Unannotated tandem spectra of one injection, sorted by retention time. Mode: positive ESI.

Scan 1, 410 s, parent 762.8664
m/z:86.098 intensity:3
m/z:125.000 intensity:8
m/z:184.073 intensity:100
m/z:185.076 intensity:57
m/z:186.077 intensity:34
m/z:497.340 intensity:3
m/z:498.345 intensity:2
m/z:760.160 intensity:13

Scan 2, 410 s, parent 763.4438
m/z:125.000 intensity:3
m/z:184.073 intensity:100
m/z:185.076 intensity:44
m/z:186.078 intensity:32
m/z:187.081 intensity:4
m/z:761.160 intensity:5

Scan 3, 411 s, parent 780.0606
m/z:390.314 intensity:3
m/z:391.312 intensity:4
m/z:478.326 intensity:9
m/z:504.344 intensity:8
m/z:505.345 intensity:4
m/z:577.531 intensity:4
m/z:639.528 intensity:7
m/z:651.429 intensity:4
m/z:651.938 intensity:4
m/z:780.058 intensity:100

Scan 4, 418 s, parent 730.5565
m/z:266.284 intensity:3
m/z:284.295 intensity:8
m/z:302.306 intensity:2
m/z:532.546 intensity:3
m/z:550.556 intensity:65
m/z:568.567 intensity:100
m/z:589.537 intensity:7
m/z:712.606 intensity:4

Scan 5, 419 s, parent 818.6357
m/z:184.074 intensity:9
m/z:633.582 intensity:100
m/z:677.550 intensity:61
m/z:760.585 intensity:64

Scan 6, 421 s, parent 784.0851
m/z:125.000 intensity:4
m/z:184.073 intensity:100
m/z:264.269 intensity:4
m/z:584.572 intensity:3
m/z:585.572 intensity:3
m/z:600.500 intensity:13
m/z:724.495 intensity:14
m/z:765.592 intensity:3
m/z:765.631 intensity:18
m/z:766.613 intensity:14

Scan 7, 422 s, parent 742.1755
m/z:184.073 intensity:11
m/z:264.268 intensity:23
m/z:339.293 intensity:14
m/z:562.553 intensity:69
m/z:601.518 intensity:65
m/z:603.536 intensity:20
m/z:627.536 intensity:44
m/z:724.578 intensity:9
m/z:724.607 intensity:100
m/z:725.509 intensity:16

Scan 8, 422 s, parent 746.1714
m/z:184.074 intensity:3
m/z:603.533 intensity:12
m/z:604.537 intensity:100
m/z:605.541 intensity:45

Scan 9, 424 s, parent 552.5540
m/z:252.268 intensity:7
m/z:264.268 intensity:69
m/z:282.278 intensity:9
m/z:504.513 intensity:3
m/z:516.512 intensity:11
m/z:534.523 intensity:100

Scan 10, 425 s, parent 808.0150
m/z:262.253 intensity:17
m/z:263.256 intensity:10
m/z:608.573 intensity:2
m/z:609.578 intensity:13
m/z:626.583 intensity:6
m/z:627.589 intensity:40
m/z:645.600 intensity:6
m/z:749.590 intensity:2
m/z:789.641 intensity:100
m/z:790.642 intensity:3

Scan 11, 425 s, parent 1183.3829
m/z:289.151 intensity:7
m/z:937.108 intensity:9
m/z:993.649 intensity:7
m/z:1050.191 intensity:9
m/z:1087.337 intensity:10
m/z:1120.356 intensity:41
m/z:1120.694 intensity:14
m/z:1173.260 intensity:11
m/z:1177.707 intensity:10
m/z:1183.383 intensity:100

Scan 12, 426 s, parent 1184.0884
m/z:289.149 intensity:14
m/z:1050.687 intensity:13
m/z:1088.003 intensity:23
m/z:1120.695 intensity:18
m/z:1121.027 intensity:100
m/z:1121.357 intensity:15
m/z:1140.031 intensity:16
m/z:1173.762 intensity:15
m/z:1174.259 intensity:15
m/z:1178.374 intensity:30

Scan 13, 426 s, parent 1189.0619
m/z:993.643 intensity:7
m/z:1050.193 intensity:8
m/z:1087.331 intensity:8
m/z:1120.352 intensity:38
m/z:1120.688 intensity:10
m/z:1173.260 intensity:9
m/z:1177.710 intensity:11
m/z:1183.381 intensity:100
m/z:1183.718 intensity:32
m/z:1189.053 intensity:12

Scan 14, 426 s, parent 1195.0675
m/z:1087.675 intensity:7
m/z:1120.689 intensity:32
m/z:1121.030 intensity:6
m/z:1139.696 intensity:5
m/z:1178.046 intensity:7
m/z:1183.381 intensity:7
m/z:1183.715 intensity:100
m/z:1184.050 intensity:21
m/z:1189.392 intensity:14
m/z:1195.067 intensity:7

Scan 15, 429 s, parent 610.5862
m/z:59.063 intensity:14
m/z:264.268 intensity:15
m/z:312.262 intensity:3
m/z:338.275 intensity:3
m/z:534.526 intensity:3
m/z:562.554 intensity:3
m/z:574.555 intensity:10
m/z:575.492 intensity:11
m/z:592.565 intensity:32
m/z:610.586 intensity:100

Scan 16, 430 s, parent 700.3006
m/z:309.244 intensity:61
m/z:311.261 intensity:100
m/z:313.273 intensity:57
m/z:337.269 intensity:61
m/z:339.286 intensity:30
m/z:364.256 intensity:27
m/z:388.261 intensity:34
m/z:390.277 intensity:56
m/z:559.510 intensity:68
m/z:698.300 intensity:16

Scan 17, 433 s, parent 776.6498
m/z:184.073 intensity:24
m/z:185.076 intensity:8
m/z:294.315 intensity:6
m/z:307.299 intensity:7
m/z:385.273 intensity:100
m/z:392.292 intensity:76
m/z:508.280 intensity:12
m/z:635.538 intensity:48
m/z:758.545 intensity:9
m/z:774.089 intensity:5

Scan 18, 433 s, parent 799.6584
m/z:264.269 intensity:7
m/z:265.272 intensity:5
m/z:589.571 intensity:4
m/z:600.573 intensity:5
m/z:601.572 intensity:27
m/z:618.584 intensity:6
m/z:619.584 intensity:30
m/z:637.595 intensity:5
m/z:756.499 intensity:6
m/z:781.635 intensity:100

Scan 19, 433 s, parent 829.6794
m/z:184.073 intensity:17
m/z:339.290 intensity:1
m/z:649.634 intensity:3
m/z:728.539 intensity:2
m/z:746.610 intensity:1
m/z:770.596 intensity:2
m/z:771.611 intensity:16
m/z:811.647 intensity:1
m/z:811.702 intensity:1
m/z:829.673 intensity:100

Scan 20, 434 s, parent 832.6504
m/z:184.073 intensity:12
m/z:652.607 intensity:2
m/z:774.599 intensity:100
m/z:814.652 intensity:3
m/z:832.650 intensity:49

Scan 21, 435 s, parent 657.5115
m/z:149.074 intensity:3
m/z:450.424 intensity:13
m/z:450.449 intensity:3
m/z:527.459 intensity:100
m/z:592.382 intensity:2
m/z:639.506 intensity:38
m/z:639.559 intensity:2

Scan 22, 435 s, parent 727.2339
m/z:336.249 intensity:22
m/z:337.265 intensity:48
m/z:339.286 intensity:100
m/z:340.291 intensity:28
m/z:340.307 intensity:19
m/z:388.260 intensity:27
m/z:390.295 intensity:24
m/z:585.536 intensity:29
m/z:586.543 intensity:19
m/z:587.530 intensity:51

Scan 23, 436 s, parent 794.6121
m/z:184.073 intensity:11
m/z:250.252 intensity:1
m/z:262.254 intensity:2
m/z:264.268 intensity:1
m/z:596.576 intensity:1
m/z:614.586 intensity:4
m/z:632.592 intensity:1
m/z:653.547 intensity:25
m/z:776.634 intensity:12
m/z:794.601 intensity:100

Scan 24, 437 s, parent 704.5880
m/z:313.271 intensity:14
m/z:314.277 intensity:15
m/z:339.290 intensity:37
m/z:340.293 intensity:61
m/z:341.296 intensity:40
m/z:364.261 intensity:19
m/z:365.265 intensity:29
m/z:366.267 intensity:18
m/z:391.279 intensity:9
m/z:563.536 intensity:100

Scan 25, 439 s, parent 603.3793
m/z:585.565 intensity:100

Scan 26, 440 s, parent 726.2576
m/z:335.251 intensity:19
m/z:337.267 intensity:6
m/z:339.295 intensity:100
m/z:388.264 intensity:68
m/z:390.280 intensity:51
m/z:462.301 intensity:89
m/z:585.502 intensity:8
m/z:585.531 intensity:17

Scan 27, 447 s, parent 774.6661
m/z:184.074 intensity:25
m/z:284.294 intensity:2
m/z:576.573 intensity:4
m/z:594.581 intensity:61
m/z:605.551 intensity:2
m/z:612.593 intensity:100
m/z:633.572 intensity:4

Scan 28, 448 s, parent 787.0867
m/z:184.073 intensity:100
m/z:185.077 intensity:9
m/z:264.268 intensity:8
m/z:576.573 intensity:3
m/z:588.568 intensity:15
m/z:589.568 intensity:3
m/z:606.580 intensity:18
m/z:607.588 intensity:3
m/z:768.631 intensity:50
m/z:769.640 intensity:11

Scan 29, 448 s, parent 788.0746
m/z:86.098 intensity:2
m/z:125.000 intensity:6
m/z:184.073 intensity:100
m/z:504.344 intensity:2
m/z:524.370 intensity:5
m/z:769.639 intensity:3
m/z:786.101 intensity:17

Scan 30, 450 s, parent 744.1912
m/z:184.072 intensity:29
m/z:306.344 intensity:3
m/z:340.309 intensity:3
m/z:480.323 intensity:3
m/z:603.532 intensity:100
m/z:629.542 intensity:2

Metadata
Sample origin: Mus musculus
Sample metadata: time: 24 weeks of age; material: sciatic nerve; treatment: high-fat diet plus streptozotocin, diet reversed to control; strain: C57BL/6
Data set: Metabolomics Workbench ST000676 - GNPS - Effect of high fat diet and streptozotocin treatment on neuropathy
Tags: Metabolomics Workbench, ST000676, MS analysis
